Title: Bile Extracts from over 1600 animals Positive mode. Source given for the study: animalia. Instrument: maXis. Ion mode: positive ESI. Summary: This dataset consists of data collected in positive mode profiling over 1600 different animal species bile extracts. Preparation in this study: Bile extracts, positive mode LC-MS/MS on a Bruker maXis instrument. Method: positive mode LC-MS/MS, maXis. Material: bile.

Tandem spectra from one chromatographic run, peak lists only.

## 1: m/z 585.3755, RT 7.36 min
133.1081 3
167.0710 4
183.0674 13
185.0810 4
195.1052 8
197.0801 74
198.0751 6
203.1454 3
371.2788 4
515.2997 4
582.4228 3
583.3134 5
583.3826 12
585.3762 100

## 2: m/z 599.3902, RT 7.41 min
149.1422 6
197.0776 7
209.0837 11
211.0441 5
211.0963 100
212.0986 8
225.1128 5
427.2843 5
597.3110 4
597.3771 11
599.3911 26

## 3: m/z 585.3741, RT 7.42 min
107.0877 5
149.1366 6
151.1180 6
183.0662 27
185.1426 6
195.1015 20
197.0807 74
198.0869 5
199.0980 11
351.2251 5
355.2644 6
369.2768 6
371.3003 8
549.2880 5
551.2976 6
582.3748 5
583.3567 47
585.3815 100

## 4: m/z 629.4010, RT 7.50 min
173.1128 3
195.1044 3
211.0968 9
225.1118 60
226.1148 5
239.0898 34
240.0904 5
241.1046 32
242.1072 4
335.2505 3
345.1986 4
371.3009 4
427.2827 19
428.2881 6
441.3005 4
626.3845 4
627.3896 30
629.4028 100

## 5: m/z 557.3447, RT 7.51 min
109.1054 6
135.1197 6
147.1171 7
155.0370 19
169.0504 100
175.1507 7
177.1321 9
211.1554 6
215.1769 7
261.1845 5
349.2698 8
371.2787 9
411.2610 14
411.2945 16
412.2829 10
425.3078 6
555.3448 24
557.3440 80

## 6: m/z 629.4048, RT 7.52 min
159.1238 6
195.1017 6
195.1446 7
211.0601 20
221.1533 7
225.1131 56
239.0899 31
239.1206 6
241.1062 57
243.0856 7
335.2596 8
369.2807 14
371.2920 6
427.2875 21
428.2895 6
627.3083 14
627.3946 44
629.4044 100

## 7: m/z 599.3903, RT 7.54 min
211.0956 62
212.0979 3
597.3831 3
599.3900 100

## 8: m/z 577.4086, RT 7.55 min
133.1058 18
159.1217 31
161.1345 42
175.1510 19
177.1301 23
189.1162 76
201.1668 28
207.1388 18
209.1580 21
213.1643 21
215.1811 20
221.1531 18
337.2507 20
369.2781 100
370.2801 24
371.2939 54
372.2997 19
387.2881 31

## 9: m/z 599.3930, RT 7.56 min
197.0790 14
211.0963 77
212.0999 8
597.3775 12
599.3906 100

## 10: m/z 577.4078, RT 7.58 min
115.0803 26
159.1210 47
161.1378 60
189.1151 59
199.1560 29
209.1245 27
211.0992 26
211.1508 28
221.1554 33
225.1140 64
333.2446 26
337.2556 45
369.2811 100
371.2932 98
377.2632 46
387.2852 38
574.3710 39
575.3679 69

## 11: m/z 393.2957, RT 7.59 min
107.0983 2
111.0537 2
123.0846 2
136.1192 2
141.0534 2
149.0238 2
149.1061 2
159.1208 2
171.1159 2
184.0751 7
217.1605 2
257.1932 2
264.2699 3
295.2196 3
375.2768 3
391.2142 2
391.2850 4
393.2953 100

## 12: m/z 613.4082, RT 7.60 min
211.0972 4
225.1113 100
226.1152 13
611.4022 5
613.4141 40

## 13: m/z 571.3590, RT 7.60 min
181.0875 10
183.0654 100
184.0719 7
371.2909 5
411.2863 10
569.3973 38
571.3633 62

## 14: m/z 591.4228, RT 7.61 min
107.0947 12
125.0968 15
153.0969 14
161.1372 18
171.1055 10
175.1477 11
185.1156 13
189.1139 15
195.1421 10
201.1681 19
203.1297 100
204.1324 12
215.1833 21
229.2038 12
243.2143 10
371.2908 39
372.2997 15
589.3702 22

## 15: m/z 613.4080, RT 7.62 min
211.0944 13
223.0947 6
225.1111 100
226.1144 14
227.1186 6
611.3746 12
613.4148 48

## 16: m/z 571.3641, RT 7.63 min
153.0418 5
161.0519 5
161.1376 5
181.0857 8
183.0650 100
184.0508 4
184.0743 9
201.1683 7
255.2167 4
319.2653 5
363.2893 4
369.2860 5
411.2973 7
412.2878 8
533.3446 5
535.3546 8
569.3975 45
571.3636 74

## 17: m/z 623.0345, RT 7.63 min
289.9463 8
290.9236 7
331.9494 14
349.9613 7
351.9650 12
393.9687 19
413.9758 16
415.9710 15
455.9885 15
457.9801 8
475.9932 20
477.9903 42
540.0051 100
541.0103 16
558.0175 35
620.3780 8
621.3997 12
623.0329 84

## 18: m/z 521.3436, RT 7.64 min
159.1202 7
175.1550 11
177.0949 7
177.1317 8
201.1578 7
209.1158 12
211.0978 29
225.1218 7
227.0712 6
241.0930 8
333.2354 49
334.2248 12
334.2525 11
347.2470 11
453.3065 6
518.3515 12
519.3375 24
521.3450 100

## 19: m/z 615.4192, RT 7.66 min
95.0939 3
107.0904 3
147.1212 5
195.1063 6
195.1412 4
207.0926 4
209.1206 4
211.0919 6
211.1484 4
225.1123 66
226.1153 12
227.0942 11
333.2154 5
581.3652 3
583.3976 5
612.4066 6
613.4101 82
615.4216 100

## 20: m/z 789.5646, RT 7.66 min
184.0754 100
185.0819 11
351.2275 6
357.2905 4
369.2806 6
371.2958 4
381.2931 5
387.2990 5
785.5230 5
786.5304 7
787.4732 14
787.5236 12
789.5687 45

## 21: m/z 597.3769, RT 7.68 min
197.0789 11
209.1142 8
211.0961 95
212.0994 8
213.1090 4
594.3501 4
594.4047 6
595.3699 7
595.4121 7
597.3760 100

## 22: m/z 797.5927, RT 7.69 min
161.1375 9
184.0765 30
209.1563 7
337.2519 17
339.2666 9
353.2523 11
355.2627 29
356.2657 7
357.2784 28
358.2802 10
369.2776 100
370.2809 26
371.2928 28
372.2967 8
373.2731 18
385.2740 6
387.2885 41
388.2929 17

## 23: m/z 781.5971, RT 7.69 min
161.1347 12
175.1505 10
184.0754 70
201.1689 11
215.1824 10
221.1573 13
229.1968 9
247.1724 9
275.2032 9
339.2728 13
349.2699 18
355.2658 18
357.2769 100
358.2849 27
371.2906 51
372.2937 12
779.4360 10
779.5028 10

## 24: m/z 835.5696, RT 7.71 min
184.0749 6
337.2076 1
349.2682 1
357.2446 1
369.2755 1
387.2967 1
415.2192 1
427.1402 1
427.2811 2
431.2758 2
449.2864 1
831.5457 1
832.5130 1
832.5662 1
833.3232 1
833.3984 1
833.5641 6
835.5684 100

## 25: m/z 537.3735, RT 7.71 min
211.0903 4
223.1275 3
225.1114 49
226.1104 5
256.2733 3
284.2941 3
311.2869 3
334.2675 3
335.2547 17
336.2541 6
337.2616 3
349.2657 3
501.3198 3
534.3483 3
534.3862 4
535.3046 7
535.3585 20
537.3739 100

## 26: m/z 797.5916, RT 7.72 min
159.1220 12
184.0762 73
201.1643 12
319.2452 12
337.2495 35
338.2512 14
353.2496 14
355.2617 89
356.2695 27
357.2772 34
369.2771 100
370.2831 31
371.2912 83
372.2955 26
373.2732 53
374.2722 13
387.2879 49
388.2909 15

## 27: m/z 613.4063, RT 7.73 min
225.1111 41
226.1140 6
227.1222 2
610.3962 2
611.3201 2
611.4001 4
613.4052 100

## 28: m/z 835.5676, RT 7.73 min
184.0756 18
185.0803 3
187.1420 2
355.2619 2
357.2784 3
369.2778 4
371.2894 2
385.2277 2
387.2804 2
427.2795 3
428.2719 2
431.2443 2
831.5228 3
831.5689 3
832.5331 3
833.4408 5
833.5630 20
835.5684 100

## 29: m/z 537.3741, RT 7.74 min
133.0991 4
149.1342 5
157.1093 4
161.1355 4
165.1314 4
173.1451 5
211.0931 7
225.1108 20
241.0526 4
311.2967 7
333.2413 5
335.2103 4
335.2551 14
369.2869 7
388.3006 4
534.3535 4
535.3566 42
537.3765 100

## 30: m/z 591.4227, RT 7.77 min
125.1019 35
147.1203 23
159.1192 30
161.1366 47
173.1320 19
175.1526 21
185.1309 19
201.1669 30
203.1310 100
215.1797 23
337.2512 26
355.2606 19
369.2758 88
370.2782 23
371.2917 57
383.2935 20
588.3950 27
589.3880 26
